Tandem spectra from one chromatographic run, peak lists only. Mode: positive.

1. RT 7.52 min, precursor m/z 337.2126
59.063/1.00 279.089/0.05 337.211/0.67

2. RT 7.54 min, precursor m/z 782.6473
119.029/0.06 184.073/1.00 262.253/0.16 577.513/0.04 584.579/0.10 599.503/0.11 602.585/0.40 620.583/0.05 641.576/0.15 723.485/0.16 723.514/0.07 747.606/0.05 764.641/0.82 782.644/0.53

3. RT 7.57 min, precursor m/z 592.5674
236.232/0.08 262.252/0.44 264.265/0.14 556.526/0.04 574.561/1.00 575.546/0.04 592.572/0.18

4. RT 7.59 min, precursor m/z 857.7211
184.072/0.17 799.666/1.00 857.711/0.34

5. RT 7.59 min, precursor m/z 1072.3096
221.083/0.02 223.062/0.01 266.999/0.02 281.050/0.07 297.081/0.01 341.018/0.07 355.069/0.24 371.100/0.23 415.037/0.02 429.088/0.17 445.119/0.17 503.105/0.08 519.136/0.04 577.122/0.02 667.178/0.01 799.182/0.01 815.217/0.01 1021.244/0.01 1037.269/0.19 1068.871/0.01 1072.305/1.00

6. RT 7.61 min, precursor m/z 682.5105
496.270/0.07 497.271/0.11 552.332/0.06 553.334/0.14 608.396/0.06 609.396/0.28 665.462/1.00

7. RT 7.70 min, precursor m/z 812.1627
184.073/1.00 185.077/0.05 626.581/0.11 627.593/0.10 628.591/0.29 629.547/0.12 629.587/0.13 652.612/0.06 750.564/0.05 750.590/0.05 751.572/0.13 752.581/0.46 753.559/0.47 776.614/0.06 777.582/0.04 787.667/0.30 788.667/0.32 809.652/0.45 810.653/0.38 812.159/0.32

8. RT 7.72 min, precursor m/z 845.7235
184.073/0.17 787.667/1.00 845.715/0.23

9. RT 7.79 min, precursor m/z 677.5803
59.063/0.13 369.350/0.02 558.170/0.02 565.344/0.01 579.511/0.02 579.539/0.29 617.159/0.04 617.187/0.03 677.584/1.00

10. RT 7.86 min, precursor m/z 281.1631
121.031/0.04 122.031/0.06 123.034/0.04 149.024/0.62 150.027/0.84 151.029/1.00 205.085/0.05 206.090/0.09 207.092/0.19 281.164/0.27

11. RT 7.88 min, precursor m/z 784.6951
184.073/0.04 264.270/0.26 282.280/0.03 586.593/0.12 604.603/0.48 622.612/0.06 766.655/1.00

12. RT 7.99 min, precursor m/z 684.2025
147.065/0.02 207.032/0.03 221.084/0.06 266.999/0.02 281.052/0.04 295.105/0.02 324.986/0.01 341.018/0.22 355.070/0.14 400.984/0.03 429.089/0.34 489.059/0.01 684.203/1.00

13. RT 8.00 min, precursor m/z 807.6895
184.073/0.03 359.265/0.01 360.267/0.01 387.284/0.01 388.275/0.01 420.327/0.01 448.347/0.01 449.352/0.01 483.269/0.01 594.611/0.01 624.503/0.02 624.561/0.01 624.623/0.07 666.586/0.01 748.485/0.01 748.544/0.01 748.571/0.02 748.618/0.16 772.641/0.02 805.044/0.01 805.127/0.01 807.686/1.00

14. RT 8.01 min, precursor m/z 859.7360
184.072/0.18 801.683/1.00

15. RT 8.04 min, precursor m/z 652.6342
59.063/0.03 263.244/0.02 301.147/0.02 337.277/0.02 353.267/0.02 355.283/0.16 355.322/0.02 379.285/0.11 381.299/0.02 407.312/0.04 435.343/0.03 519.440/0.02 547.467/0.04 547.492/0.02 575.473/0.02 575.495/0.04 604.612/0.02 616.619/0.02 617.550/0.20 634.609/0.06 634.647/0.01 652.625/1.00

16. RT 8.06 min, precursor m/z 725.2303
643.526/1.00 665.465/0.13 665.509/0.03 725.230/0.17

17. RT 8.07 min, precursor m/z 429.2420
57.071/0.02 59.064/0.04 85.101/0.02 119.083/0.05 137.102/0.04 139.071/0.03 163.115/0.09 165.089/0.59 173.135/0.07 175.108/0.04 177.090/0.05 179.108/0.03 187.113/0.04 191.110/0.05 193.122/0.02 205.123/0.07 219.142/0.15 233.149/0.10 261.182/0.04 411.377/0.07 429.241/1.00

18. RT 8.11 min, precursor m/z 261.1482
98.975/1.00 99.978/0.20 140.005/0.05 141.009/0.05 159.004/0.26 159.038/0.44 159.997/0.47 160.038/0.81 201.063/0.12 261.145/0.13

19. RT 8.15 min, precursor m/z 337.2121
59.063/1.00 279.098/0.06 337.215/0.50

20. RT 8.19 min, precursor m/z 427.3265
104.105/0.02 105.031/0.03 139.111/0.02 162.944/0.21 185.118/0.11 222.021/0.08 264.263/0.15 264.270/0.06 286.692/0.03 301.144/0.03 341.153/0.05 418.304/0.03 418.326/0.24 418.829/0.05 427.326/1.00

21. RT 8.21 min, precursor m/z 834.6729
184.070/0.01 361.271/0.02 392.390/0.01 474.370/0.02 518.871/0.01 577.529/0.01 614.624/0.04 615.615/0.01 632.631/0.02 632.680/0.01 633.630/0.01 693.613/0.02 775.526/0.01 776.631/0.01 794.566/0.01 805.134/0.03 805.617/0.01 805.649/0.01 834.668/1.00

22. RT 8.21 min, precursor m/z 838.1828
654.614/0.39 655.618/0.45 778.605/0.58 779.610/1.00 838.180/0.09

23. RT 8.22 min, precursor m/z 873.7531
184.073/0.15 815.701/1.00 873.755/0.24

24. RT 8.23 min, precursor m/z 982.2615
223.064/0.01 266.998/0.01 281.052/0.04 297.084/0.02 341.017/0.05 355.069/0.13 371.099/0.16 429.089/0.07 445.120/0.10 503.105/0.02 519.138/0.02 521.120/0.01 837.663/0.01 900.701/0.01 979.130/0.01 982.259/1.00

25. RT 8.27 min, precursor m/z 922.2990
355.075/0.04 371.105/0.07 445.124/0.07 654.605/0.03 654.630/0.05 778.607/0.20 837.683/1.00 838.687/0.05 840.654/0.05 840.731/0.04 887.736/0.03 922.288/0.25

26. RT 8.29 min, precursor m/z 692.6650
59.062/0.06 262.251/0.01 301.142/0.08 302.144/0.05 413.266/0.16 414.270/0.22 616.600/0.03 634.615/0.01 692.664/1.00

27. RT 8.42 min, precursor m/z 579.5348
301.141/0.91 579.534/1.00

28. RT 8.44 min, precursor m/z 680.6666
59.062/0.12 381.300/0.08 383.314/0.07 407.316/0.03 435.348/0.02 439.203/0.03 463.381/0.03 495.262/0.14 519.442/0.03 551.329/0.15 575.502/0.04 604.600/0.05 607.391/0.21 663.454/0.69 680.667/1.00

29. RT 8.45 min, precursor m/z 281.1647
121.028/0.05 122.031/0.04 149.022/0.55 150.025/0.80 151.028/1.00 205.086/0.05 206.087/0.09 207.090/0.19 281.164/0.22

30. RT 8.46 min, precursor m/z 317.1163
98.975/0.19 128.954/0.07 256.973/1.00 282.266/0.42

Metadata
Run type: pooled QC
Method: reversed-phase LC-MS QTOF positive mode
Project: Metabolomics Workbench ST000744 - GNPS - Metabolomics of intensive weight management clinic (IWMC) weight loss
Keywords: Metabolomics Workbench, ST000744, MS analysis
